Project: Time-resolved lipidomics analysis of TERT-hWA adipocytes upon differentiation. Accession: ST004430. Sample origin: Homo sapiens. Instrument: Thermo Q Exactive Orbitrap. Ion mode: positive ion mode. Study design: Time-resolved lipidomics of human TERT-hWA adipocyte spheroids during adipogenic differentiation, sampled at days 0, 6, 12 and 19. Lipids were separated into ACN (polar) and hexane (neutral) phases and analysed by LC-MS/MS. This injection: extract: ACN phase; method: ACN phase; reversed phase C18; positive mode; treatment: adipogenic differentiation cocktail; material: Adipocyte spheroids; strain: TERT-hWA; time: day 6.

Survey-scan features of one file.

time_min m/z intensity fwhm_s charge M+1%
6.70 399.2506 2.7e4 24 - -
6.70 325.1996 2.6e4 40 - -
6.75 798.5645 3.2e4 21 - -
6.75 492.8849 2.8e4 16 - -
6.79 538.8002 3.9e4 152 - -
6.79 399.3474 3.8e4 21 - -
6.79 283.1903 2.6e4 24 - -
6.79 365.3459 2.6e4 43 - -
6.79 283.9732 2.4e4 27 - -
6.84 495.8340 3.6e4 67 - -
6.84 777.8119 3.0e4 32 - -
6.88 471.2878 1.3e5 43 1 33
6.88 508.4578 7.5e4 19 - -
6.88 295.1155 2.6e4 24 - -
6.93 360.3239 8.6e4 11 - -
6.97 620.7759 4.2e4 332 - -
6.97 292.2122 3.2e4 56 - -
6.97 296.2073 2.9e4 22 - -
7.02 488.3952 1.4e5 35 1 30
7.02 493.3507 1.3e5 30 1 29
7.02 344.2070 2.8e4 78 - -
7.02 385.1843 2.7e4 35 - -
7.06 464.4314 7.5e4 19 - -
7.06 509.3254 4.5e4 27 - -
7.06 496.8270 4.0e4 193 - -
7.06 406.2443 3.7e4 219 - -
7.06 332.2434 3.6e4 115 - -
7.06 271.1535 2.9e4 64 - -
7.06 272.9448 2.7e4 19 - -
7.11 556.1937 3.4e4 19 - -
7.11 374.2540 3.1e4 43 - -
7.11 314.2326 2.9e4 27 - -
7.15 580.2287 1.5e5 27 1 50
7.15 371.1014 4.7e4 35 - -
7.15 352.2332 4.3e4 338 - -
7.15 348.2384 4.1e4 375 - -
7.15 373.0697 3.9e4 475 - -
7.19 310.9131 4.0e4 284 - -
7.19 759.5032 3.5e4 27 - -
7.19 340.3578 3.2e4 27 - -
7.19 445.3311 2.9e4 16 - -
7.24 647.4231 1.5e5 8 - -
7.24 420.4052 7.6e4 43 - -
7.24 673.5288 5.2e4 29 - -
7.24 448.4002 5.0e4 43 - -
7.24 336.2020 3.8e4 70 - -
7.24 601.4717 3.3e4 24 - -
7.24 582.8630 3.0e4 35 - -
7.24 316.1756 3.0e4 64 - -
7.24 281.1652 2.7e4 35 - -
7.28 1159.6856 1.5e5 13 1 77
7.28 1138.7567 9.7e4 11 1 77
7.28 1143.7119 8.0e4 11 - -
7.28 427.8470 4.0e4 174 - -
7.28 340.2120 3.1e4 32 - -
7.28 802.5950 2.8e4 21 - -
7.33 676.4917 6.6e4 24 - -
7.37 282.8350 3.2e4 50 - -
7.42 520.4369 9.9e4 45 1 39
7.42 510.3562 8.8e4 27 - -
7.42 421.8891 3.5e4 75 - -
7.42 323.1467 3.5e4 51 - -
7.42 330.3006 3.4e4 45 - -
7.42 776.5795 3.3e4 11 - -
7.42 259.1525 2.8e4 43 - -
7.42 265.1801 2.5e4 21 - -
7.46 548.4681 1.2e5 43 1 37
7.46 859.6066 1.2e5 40 1 66
7.46 534.3951 9.6e4 11 1 55
7.46 334.2226 6.2e4 1120 - -
7.46 774.5644 4.4e4 99 - -
7.46 385.1539 3.7e4 181 - -
7.46 320.2436 3.2e4 93 - -
7.46 672.7782 3.2e4 13 - -
7.46 469.3645 3.0e4 29 - -
7.50 534.4525 8.9e4 45 1 33
7.50 376.3788 5.7e4 43 - -
7.50 800.5806 4.2e4 37 - -
7.50 447.3150 4.1e4 27 - -
7.55 349.0605 3.9e4 85 - -
7.55 257.0997 3.4e4 24 - -
7.55 379.2526 3.1e4 19 - -
7.55 377.3270 2.9e4 67 - -
7.55 326.2539 2.9e4 29 - -
7.59 571.3789 4.7e4 13 - -
7.59 268.1546 4.6e4 292 - -
7.64 514.8761 4.9e4 240 - -
7.64 427.3799 4.1e4 11 - -
7.64 292.2121 3.1e4 19 - -
7.64 344.0349 3.0e4 32 - -
7.64 330.1704 2.8e4 35 - -
7.68 752.5231 6.7e4 19 - -
7.68 472.4378 5.7e4 32 - -
7.68 336.2021 3.3e4 43 - -
7.68 368.8718 3.1e4 83 - -
7.68 330.2639 3.1e4 56 - -
7.68 330.2280 2.5e4 37 - -
7.73 400.9034 3.9e4 168 - -
7.73 328.2483 3.2e4 53 - -
7.73 319.2846 3.0e4 40 - -
